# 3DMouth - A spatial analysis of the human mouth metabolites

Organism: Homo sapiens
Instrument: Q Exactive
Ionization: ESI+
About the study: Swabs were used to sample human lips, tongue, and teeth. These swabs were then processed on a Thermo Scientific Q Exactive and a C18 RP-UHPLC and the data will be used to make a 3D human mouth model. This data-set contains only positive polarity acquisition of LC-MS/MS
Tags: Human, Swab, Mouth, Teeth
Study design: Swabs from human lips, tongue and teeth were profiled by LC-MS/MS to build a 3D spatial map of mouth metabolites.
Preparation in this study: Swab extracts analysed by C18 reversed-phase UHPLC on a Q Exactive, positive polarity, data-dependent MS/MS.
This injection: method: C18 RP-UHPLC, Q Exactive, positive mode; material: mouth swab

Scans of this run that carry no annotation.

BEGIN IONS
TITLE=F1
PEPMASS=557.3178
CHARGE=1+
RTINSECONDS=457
87.0445 4
89.0601 7
95.0163 10
103.0757 100
104.0790 6
115.0756 4
147.0471 18
147.1015 13
167.0553 5
181.0710 7
191.0732 4
207.0866 5
END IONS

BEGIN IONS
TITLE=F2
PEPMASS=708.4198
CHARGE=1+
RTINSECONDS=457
87.0445 4
89.0602 10
103.0757 100
104.0790 5
115.0755 5
133.0859 5
147.0470 11
147.1014 26
159.1014 4
191.0732 4
207.0866 6
221.0839 6
239.0947 30
240.0952 6
251.1127 5
708.4186 7
END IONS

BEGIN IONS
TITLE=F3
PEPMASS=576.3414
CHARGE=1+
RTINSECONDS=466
89.0601 5
103.0757 100
104.0789 5
147.0471 5
147.1014 25
181.0709 8
207.0865 14
239.0947 20
240.0952 5
251.1125 9
576.3405 4
END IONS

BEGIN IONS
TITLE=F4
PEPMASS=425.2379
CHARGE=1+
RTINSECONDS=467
103.0757 100
104.0792 4
147.1015 14
163.0626 7
167.0553 9
181.0710 25
207.0866 15
225.0431 4
END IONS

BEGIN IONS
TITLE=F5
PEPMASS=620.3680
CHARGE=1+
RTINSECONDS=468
89.0602 16
91.0579 7
103.0757 100
104.0790 6
133.0859 9
147.0471 9
147.1015 26
191.0730 4
207.0866 7
221.0840 8
239.0947 44
240.0955 10
251.1126 7
299.0615 37
300.0619 33
301.0591 24
309.2784 8
620.3684 6
END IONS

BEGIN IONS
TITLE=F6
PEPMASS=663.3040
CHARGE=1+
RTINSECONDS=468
87.0446 5
89.0602 19
91.0579 6
95.0163 5
103.0757 88
104.0790 4
133.0860 12
147.0471 8
147.1014 24
221.0839 6
239.0947 36
281.0505 5
283.0288 6
299.0614 100
300.0620 29
301.0592 10
END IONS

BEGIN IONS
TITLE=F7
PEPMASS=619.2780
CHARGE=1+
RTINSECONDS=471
89.0602 14
91.0578 6
95.0163 4
103.0757 67
133.0859 8
147.0471 7
147.1014 17
221.0840 5
239.0947 30
281.0501 6
283.0290 7
299.0613 100
300.0619 29
301.0590 11
END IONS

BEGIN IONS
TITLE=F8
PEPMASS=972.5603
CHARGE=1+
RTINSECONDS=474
103.0757 100
104.0790 5
147.0472 5
147.1015 27
181.0710 8
207.0867 11
225.0427 8
251.1128 6
END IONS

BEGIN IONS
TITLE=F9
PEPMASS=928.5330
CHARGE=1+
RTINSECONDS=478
103.0757 100
104.0790 5
147.1015 26
181.0710 8
207.0866 11
225.0427 7
251.1127 7
END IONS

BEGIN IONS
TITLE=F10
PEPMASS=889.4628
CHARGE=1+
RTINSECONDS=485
87.0448 3
89.0601 8
95.0163 4
103.0757 66
104.0790 4
133.0859 5
147.0470 5
147.1014 14
155.0700 6
212.0471 6
225.0425 3
889.4606 100
END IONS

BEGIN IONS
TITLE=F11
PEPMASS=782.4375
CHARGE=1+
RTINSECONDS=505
89.0601 8
91.0578 5
103.0757 100
104.0789 5
133.0859 5
147.0471 10
147.1014 26
191.0732 5
225.0427 29
226.0431 6
227.0222 5
237.0788 6
782.4380 5
END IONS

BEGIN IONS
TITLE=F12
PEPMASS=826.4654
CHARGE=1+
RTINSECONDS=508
89.0602 11
91.0578 7
103.0757 100
104.0790 5
117.0912 4
133.0859 6
147.0471 10
147.1015 30
159.1015 4
191.0730 4
225.0427 30
226.0430 5
227.0219 5
237.0786 5
826.4632 6
END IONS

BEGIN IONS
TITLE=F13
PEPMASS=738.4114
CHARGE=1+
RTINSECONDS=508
89.0601 7
91.0578 5
103.0757 100
104.0789 5
133.0858 4
147.0470 10
147.1014 24
191.0732 5
225.0426 25
226.0432 5
227.0221 4
237.0787 7
738.4106 5
END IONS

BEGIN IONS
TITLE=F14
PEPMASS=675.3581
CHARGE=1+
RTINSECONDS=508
89.0602 10
95.0163 6
103.0757 100
104.0790 5
133.0860 4
147.0471 10
147.1014 23
225.0426 5
237.0789 9
249.0790 4
END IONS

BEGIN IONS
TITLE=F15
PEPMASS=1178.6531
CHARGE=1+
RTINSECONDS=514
89.0602 5
103.0757 100
104.0802 4
147.0472 7
147.1015 25
207.0865 5
237.0792 5
299.0616 10
END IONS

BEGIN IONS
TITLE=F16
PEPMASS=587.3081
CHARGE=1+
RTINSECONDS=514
87.0445 4
89.0602 7
91.0579 7
95.0163 8
103.0757 100
104.0791 5
147.0471 12
147.1015 19
195.0502 4
223.0635 4
225.0428 9
237.0790 25
238.0839 5
249.0789 6
255.0896 4
309.2788 5
END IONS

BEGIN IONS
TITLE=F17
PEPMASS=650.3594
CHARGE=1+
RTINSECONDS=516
89.0602 5
103.0757 100
104.0790 5
147.1015 26
181.0709 4
207.0865 7
225.0427 19
237.0789 12
255.0895 5
281.1052 5
END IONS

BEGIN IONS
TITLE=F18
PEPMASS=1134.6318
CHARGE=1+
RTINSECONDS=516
89.0602 4
103.0757 100
104.0790 4
147.0472 7
147.1015 26
181.0710 5
207.0866 6
225.0425 4
237.0790 6
299.0613 11
END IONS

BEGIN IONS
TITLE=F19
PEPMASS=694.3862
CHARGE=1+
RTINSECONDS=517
89.0602 5
103.0757 100
104.0790 6
147.0471 9
147.1015 28
159.1015 4
191.0733 5
207.0865 5
225.0427 22
226.0435 4
237.0789 10
251.1126 5
255.0895 5
694.3849 6
END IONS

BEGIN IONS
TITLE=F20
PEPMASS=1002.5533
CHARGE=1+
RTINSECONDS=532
89.0602 4
103.0757 100
104.0790 5
147.0472 5
147.1015 22
181.0710 5
225.0428 4
299.0614 13
END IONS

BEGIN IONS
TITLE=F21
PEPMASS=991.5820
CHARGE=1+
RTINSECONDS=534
87.0445 2
89.0602 6
95.0164 4
103.0757 50
104.0790 3
133.0862 3
147.0471 3
147.1014 11
225.0433 2
348.1801 6
621.3957 4
639.4072 9
640.4105 2
813.4479 9
814.4536 4
905.4719 2
991.5856 100
END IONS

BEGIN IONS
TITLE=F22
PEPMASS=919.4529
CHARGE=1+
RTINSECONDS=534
89.0601 7
95.0164 5
103.0757 62
104.0789 4
133.0860 4
147.0470 3
147.1014 14
225.0422 4
919.4541 100
END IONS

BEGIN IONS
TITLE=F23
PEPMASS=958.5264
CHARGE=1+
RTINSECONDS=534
103.0757 100
104.0790 4
147.1015 23
181.0708 5
237.0789 5
299.0613 13
END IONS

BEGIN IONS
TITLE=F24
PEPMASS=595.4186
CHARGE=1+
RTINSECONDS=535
103.0757 7
315.1775 100
316.1809 17
595.4186 16
END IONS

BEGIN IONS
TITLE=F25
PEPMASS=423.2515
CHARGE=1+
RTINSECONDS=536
103.0757 29
116.9735 27
145.0157 22
158.9950 28
173.0107 52
174.9901 76
177.0080 47
185.0107 22
187.0262 28
189.0056 90
191.0238 21
203.0210 33
341.1980 28
359.2087 100
360.2119 25
361.2042 28
377.2195 63
379.2150 20
END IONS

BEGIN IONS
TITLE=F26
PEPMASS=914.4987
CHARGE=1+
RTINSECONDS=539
89.0601 6
103.0757 100
104.0790 5
147.0471 5
147.1014 20
181.0710 5
299.0614 12
END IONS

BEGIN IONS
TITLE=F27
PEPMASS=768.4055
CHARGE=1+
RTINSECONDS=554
89.0602 5
103.0757 100
104.0790 5
147.0471 8
147.1015 28
167.0553 12
225.0426 4
237.0789 6
299.0613 12
END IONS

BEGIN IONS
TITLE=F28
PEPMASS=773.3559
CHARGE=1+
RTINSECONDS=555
87.0445 2
89.0602 4
91.0579 2
95.0163 4
103.0757 38
104.0791 2
133.0859 3
147.0471 4
147.1014 8
225.0423 2
299.0618 2
491.2822 12
492.2858 3
773.3602 100
END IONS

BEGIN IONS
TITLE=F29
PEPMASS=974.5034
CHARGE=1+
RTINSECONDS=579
87.0446 5
89.0602 10
91.0578 6
95.0163 4
103.0757 100
104.0790 5
117.0911 4
133.0859 5
147.0471 9
147.1014 25
167.0553 8
225.0426 5
239.0947 17
299.0614 10
END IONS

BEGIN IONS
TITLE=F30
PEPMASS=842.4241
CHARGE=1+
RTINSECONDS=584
89.0602 5
91.0578 5
95.0163 4
103.0757 100
104.0790 5
147.0471 8
147.1014 24
167.0553 7
225.0427 4
237.0790 6
239.0948 13
299.0612 10
END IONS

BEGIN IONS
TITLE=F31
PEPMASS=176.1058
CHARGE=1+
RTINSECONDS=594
82.0531 34
83.0610 4
93.0452 8
94.0530 18
95.0608 23
108.0685 10
120.0558 7
122.0715 6
134.0713 57
135.0791 100
136.0741 5
136.0858 11
149.0821 4
153.0895 8
161.0820 9
176.1057 64
END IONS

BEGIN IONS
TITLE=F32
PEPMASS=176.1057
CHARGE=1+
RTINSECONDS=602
82.0531 34
83.0609 4
93.0452 8
94.0530 15
95.0608 23
108.0685 9
110.0717 5
120.0558 7
122.0715 6
134.0713 52
135.0791 100
136.0740 6
136.0858 12
137.0820 5
149.0822 5
153.0895 7
161.0820 8
176.1057 62
END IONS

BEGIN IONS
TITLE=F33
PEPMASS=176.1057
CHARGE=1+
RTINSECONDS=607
82.0531 35
93.0452 8
94.0530 17
95.0608 21
108.0685 10
120.0557 6
122.0714 5
134.0713 52
135.0791 100
136.0740 4
136.0857 10
153.0895 8
161.0819 8
176.1056 66
END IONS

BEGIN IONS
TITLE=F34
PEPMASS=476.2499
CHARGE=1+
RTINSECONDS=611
111.0458 14
155.0700 91
156.0753 4
173.0835 18
200.2372 100
201.2434 19
217.1104 18
389.1875 11
433.2059 84
434.2116 22
END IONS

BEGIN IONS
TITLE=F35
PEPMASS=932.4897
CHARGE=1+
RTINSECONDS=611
89.0602 10
91.0578 4
95.0163 6
103.0757 100
104.0802 6
133.0876 5
147.0471 6
147.1014 20
225.0431 5
END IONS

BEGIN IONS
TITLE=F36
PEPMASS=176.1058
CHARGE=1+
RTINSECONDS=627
82.0531 32
83.0610 4
93.0452 9
94.0530 15
95.0608 21
108.0685 9
110.0715 5
120.0558 7
122.0714 6
134.0713 53
135.0791 100
136.0741 6
136.0858 12
137.0821 5
153.0895 7
161.0820 9
176.1057 64
END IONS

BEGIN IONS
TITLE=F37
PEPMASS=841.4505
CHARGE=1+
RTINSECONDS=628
89.0602 11
91.0578 6
95.0163 7
103.0757 100
104.0803 5
133.0858 6
147.0471 7
147.1014 20
225.0425 7
299.0620 5
END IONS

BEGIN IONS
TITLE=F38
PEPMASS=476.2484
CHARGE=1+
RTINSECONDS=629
111.0455 17
155.0702 100
156.0747 9
173.0807 31
200.2372 89
201.2440 21
217.1103 16
389.1871 16
433.2062 90
434.2113 24
END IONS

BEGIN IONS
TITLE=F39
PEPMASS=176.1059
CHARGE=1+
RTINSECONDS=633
82.0531 33
83.0610 4
93.0452 8
94.0530 16
95.0608 22
108.0684 9
110.0716 5
120.0557 7
122.0714 6
134.0712 53
135.0791 100
136.0742 7
136.0859 13
137.0820 5
149.0822 4
153.0894 7
161.0820 8
176.1057 59
END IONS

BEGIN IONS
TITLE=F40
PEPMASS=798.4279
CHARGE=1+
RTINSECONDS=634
89.0602 12
91.0577 6
95.0163 7
103.0757 100
104.0802 5
133.0859 8
147.0470 8
147.1015 20
225.0422 6
299.0629 5
END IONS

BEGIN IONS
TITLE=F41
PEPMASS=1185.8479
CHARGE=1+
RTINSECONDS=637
89.0610 7
91.0585 4
95.0167 4
103.0757 71
147.0490 5
147.1016 15
299.0638 4
903.6158 5
1185.8552 100
END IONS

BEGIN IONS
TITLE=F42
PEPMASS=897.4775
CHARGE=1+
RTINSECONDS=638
89.0602 11
91.0587 4
95.0163 6
103.0757 100
104.0790 6
133.0876 7
147.0470 6
147.1014 19
225.0464 5
299.0611 5
309.2783 55
END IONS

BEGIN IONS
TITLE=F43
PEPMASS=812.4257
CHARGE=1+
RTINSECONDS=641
89.0611 10
91.0579 5
95.0162 6
103.0757 100
104.0802 5
133.0858 6
147.0471 8
147.1034 20
225.0430 6
299.0636 5
END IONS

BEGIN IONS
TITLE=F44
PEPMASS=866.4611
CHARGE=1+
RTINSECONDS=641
87.0447 5
89.0601 11
91.0579 6
95.0164 7
103.0757 100
104.0802 6
133.0859 7
147.0470 8
147.1015 18
225.0426 6
299.0616 6
END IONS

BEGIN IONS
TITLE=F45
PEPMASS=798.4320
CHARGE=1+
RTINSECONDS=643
89.0601 11
91.0580 4
95.0163 6
103.0757 100
104.0790 7
133.0859 6
147.0470 6
147.1014 19
167.0552 4
225.0429 7
307.2635 4
309.2778 11
END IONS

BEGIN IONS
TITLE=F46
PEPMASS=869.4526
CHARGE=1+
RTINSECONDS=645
87.0454 4
89.0602 10
91.0587 5
95.0165 7
103.0757 100
104.0790 7
133.0858 6
147.0472 6
147.1015 21
225.0468 5
299.0664 4
END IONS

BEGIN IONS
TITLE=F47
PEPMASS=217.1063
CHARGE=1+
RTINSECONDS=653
83.0496 16
89.0611 9
101.0600 14
111.0443 49
117.9596 7
126.1293 6
127.0756 5
129.0547 24
155.0701 100
156.0737 10
172.1329 16
173.0807 76
174.0847 7
175.1003 5
199.0964 8
217.1098 72
END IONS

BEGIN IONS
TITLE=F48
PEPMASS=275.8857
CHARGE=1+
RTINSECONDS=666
84.9602 7
113.9640 6
180.8880 16
197.8907 41
208.8828 24
213.8856 14
213.9258 8
215.9014 42
223.8737 7
226.8933 39
235.8693 8
236.8777 7
241.8802 19
248.9050 8
252.8776 19
253.8803 100
254.8873 6
266.9110 7
END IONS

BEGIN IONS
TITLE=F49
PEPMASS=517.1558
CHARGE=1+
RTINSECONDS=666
84.9607 5
150.1915 6
163.0296 13
251.0798 78
252.0878 8
255.0570 9
273.0397 5
273.0688 30
289.3527 6
361.1195 12
489.1719 10
517.1582 100
END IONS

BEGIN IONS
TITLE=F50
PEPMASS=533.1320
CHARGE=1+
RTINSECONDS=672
155.0725 14
179.0000 43
227.0380 6
245.0140 11
245.0501 15
267.0527 26
271.0264 51
272.0343 12
289.0369 56
290.0433 5
315.0527 26
333.0657 8
336.8073 5
359.0850 5
377.0891 100
378.0927 18
505.1444 10
533.1317 96
END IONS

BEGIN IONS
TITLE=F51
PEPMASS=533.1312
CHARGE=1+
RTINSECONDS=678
102.0921 5
116.9640 4
155.0723 19
179.0000 56
180.0041 4
245.0135 8
245.0507 15
267.0531 41
271.0256 62
272.0321 4
289.0368 57
315.0575 20
333.0708 5
336.8073 5
377.0886 90
378.0985 19
505.1463 7
533.1306 100
END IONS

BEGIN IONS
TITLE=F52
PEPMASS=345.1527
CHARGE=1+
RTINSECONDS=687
75.0025 3
75.9301 3
129.0547 3
155.0702 21
173.0834 12
217.1084 8
294.8733 3
322.8678 13
345.1512 100
END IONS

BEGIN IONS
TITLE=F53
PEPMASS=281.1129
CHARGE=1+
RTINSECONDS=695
89.0602 26
107.0719 20
175.0503 19
180.8891 7
193.0970 30
197.8931 8
208.8832 22
213.8909 10
215.9059 13
219.0761 100
220.0825 13
226.8942 20
231.8995 39
236.8822 23
237.0866 41
241.8871 12
253.8804 40
259.8947 21
END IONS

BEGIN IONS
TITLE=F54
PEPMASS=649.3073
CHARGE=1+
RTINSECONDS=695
83.0503 4
111.0450 6
155.0700 100
156.0759 5
173.0827 18
217.1100 26
327.6539 6
342.2497 5
346.3341 4
433.2135 6
629.3489 6
637.2759 5
645.9135 5
649.3149 10
END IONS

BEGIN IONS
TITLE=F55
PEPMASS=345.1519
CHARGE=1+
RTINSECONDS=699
111.0453 3
155.0704 27
173.0833 13
266.8727 3
294.8722 6
309.8582 3
322.8683 13
345.1516 100
END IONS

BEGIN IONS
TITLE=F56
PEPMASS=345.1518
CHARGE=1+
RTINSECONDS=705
83.0505 2
101.0430 3
105.0467 2
106.9902 2
116.8981 2
122.8810 3
155.0596 4
155.0721 17
173.0833 15
186.9367 2
197.1460 2
217.1079 4
322.8684 15
345.1519 100
END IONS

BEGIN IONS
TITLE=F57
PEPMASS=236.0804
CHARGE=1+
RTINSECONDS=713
155.0701 15
163.0297 7
169.9327 21
183.9120 16
185.9275 6
201.9224 22
203.9382 22
213.9223 100
214.0854 5
214.9265 7
219.9331 11
231.9328 15
236.0802 15
END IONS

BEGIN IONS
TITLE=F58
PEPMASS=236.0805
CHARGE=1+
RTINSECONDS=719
155.0702 17
163.0273 8
169.9327 21
183.9120 17
185.9277 4
201.9225 21
203.9383 17
213.9225 100
214.0852 5
214.9230 8
219.9331 9
231.9332 16
236.0803 21
END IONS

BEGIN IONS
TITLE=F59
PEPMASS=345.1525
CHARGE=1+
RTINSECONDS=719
111.0459 2
155.0724 12
173.0836 10
217.1084 5
238.2683 2
322.8688 9
345.1518 100
END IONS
